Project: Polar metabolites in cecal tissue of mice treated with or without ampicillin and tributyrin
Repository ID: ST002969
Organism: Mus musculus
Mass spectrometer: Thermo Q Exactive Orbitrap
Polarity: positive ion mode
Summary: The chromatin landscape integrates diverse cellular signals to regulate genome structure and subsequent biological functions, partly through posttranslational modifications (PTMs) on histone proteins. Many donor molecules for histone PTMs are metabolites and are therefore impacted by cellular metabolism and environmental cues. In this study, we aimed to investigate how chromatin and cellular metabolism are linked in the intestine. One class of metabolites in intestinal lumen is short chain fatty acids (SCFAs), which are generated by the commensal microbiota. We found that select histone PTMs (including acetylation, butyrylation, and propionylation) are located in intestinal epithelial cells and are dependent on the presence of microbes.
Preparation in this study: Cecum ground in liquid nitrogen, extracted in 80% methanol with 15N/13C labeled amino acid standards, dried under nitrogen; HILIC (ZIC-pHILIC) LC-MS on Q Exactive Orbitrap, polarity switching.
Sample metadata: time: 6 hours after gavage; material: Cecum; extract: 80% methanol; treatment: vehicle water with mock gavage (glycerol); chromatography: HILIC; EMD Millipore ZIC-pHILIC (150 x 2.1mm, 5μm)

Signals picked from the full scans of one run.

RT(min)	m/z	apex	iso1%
13.85	167.093	6.0e5	-
13.85	176.103	4.9e5	-
13.85	252.108	4.0e5	-
13.85	184.073	3.6e5	-
13.85	148.004	3.4e5	-
13.85	234.108	2.1e5	-
13.85	102.091	1.9e5	-
13.85	234.097	1.6e5	-
13.85	58.065	1.4e5	-
13.85	241.154	1.3e5	-
13.85	99.055	1.3e5	-
13.85	307.150	1.1e5	-
13.85	367.150	1.1e5	-
13.85	315.158	9.8e4	-
13.85	362.084	8.9e4	-
13.85	190.082	8.8e4	-
13.85	196.064	8.7e4	-
13.85	115.086	8.6e4	-
13.85	113.071	8.0e4	-
13.85	178.107	7.7e4	-
13.85	386.166	6.9e4	-
13.85	174.112	6.2e4	-
13.85	288.120	5.8e4	-
13.85	358.126	5.3e4	-
13.85	246.134	5.3e4	-
13.85	795.060	6.8e4	19
13.88	128.070	3.2e5	-
13.88	69.033	3.1e5	-
13.88	206.152	3.0e5	-
13.88	161.092	2.3e5	-
13.88	206.102	1.9e5	-
13.88	137.046	1.4e5	-
13.88	272.113	1.4e5	-
13.88	127.086	1.1e5	-
13.88	105.068	1.0e5	-
13.88	140.082	1.0e5	-
13.88	188.128	9.2e4	-
13.88	89.060	8.8e4	-
13.88	100.050	8.6e4	-
13.88	232.129	7.5e4	-
13.88	773.077	5.5e5	20
13.88	523.049	2.2e5	9
13.88	539.023	1.0e5	11
13.88	789.050	5.6e4	29
13.91	190.118	4.0e5	-
13.91	332.075	3.2e5	-
13.91	361.183	1.3e5	-
13.91	173.092	1.3e5	-
13.91	156.102	1.0e5	-
13.91	96.044	8.1e4	-
13.94	276.119	4.0e5	-
13.97	87.063	2.2e5	-
13.97	80.049	2.0e5	-
13.97	292.103	1.6e5	-
13.97	72.044	1.5e5	-
13.97	101.079	6.1e4	-
14.00	274.092	2.3e5	-
14.00	72.081	1.9e5	-
14.00	59.036	1.1e5	-
14.00	74.023	6.4e4	-
14.04	132.054	6.8e5	-
14.04	310.113	4.1e5	-
14.04	145.108	1.5e5	-
14.04	85.028	1.1e5	-
14.07	168.044	1.8e5	-
14.10	131.047	4.8e5	-
14.10	145.044	2.2e5	-
14.10	148.097	2.0e5	-
14.10	80.964	2.0e5	-
14.10	150.112	1.7e5	-
14.10	64.969	1.1e5	-
14.10	574.095	7.1e5	18
14.10	522.120	7.0e5	15
14.10	751.095	6.2e5	25
14.10	647.135	3.0e5	19
14.10	772.150	1.8e5	24
14.10	518.093	1.4e5	13
14.10	768.122	7.5e4	-
14.10	688.588	7.2e4	58
14.10	813.602	6.2e4	60
14.13	127.019	7.1e5	-
14.13	56.050	5.8e5	-
14.13	378.046	2.1e5	-
14.22	187.144	6.8e5	-
14.22	189.087	2.3e5	-
14.22	156.102	8.8e4	-
14.29	145.108	1.9e5	-
14.29	161.128	1.7e5	-
14.29	232.093	1.4e5	-
14.29	122.081	1.0e5	-
14.32	242.113	6.1e5	-
14.32	72.983	5.8e5	-
14.32	115.069	4.1e5	-
14.32	230.096	2.2e5	-
14.32	124.087	1.6e5	-
14.32	304.150	1.2e5	-
14.32	146.081	9.1e4	-
14.32	89.060	5.4e4	-
14.33	664.785	7.3e4	76
14.35	112.087	4.6e5	-
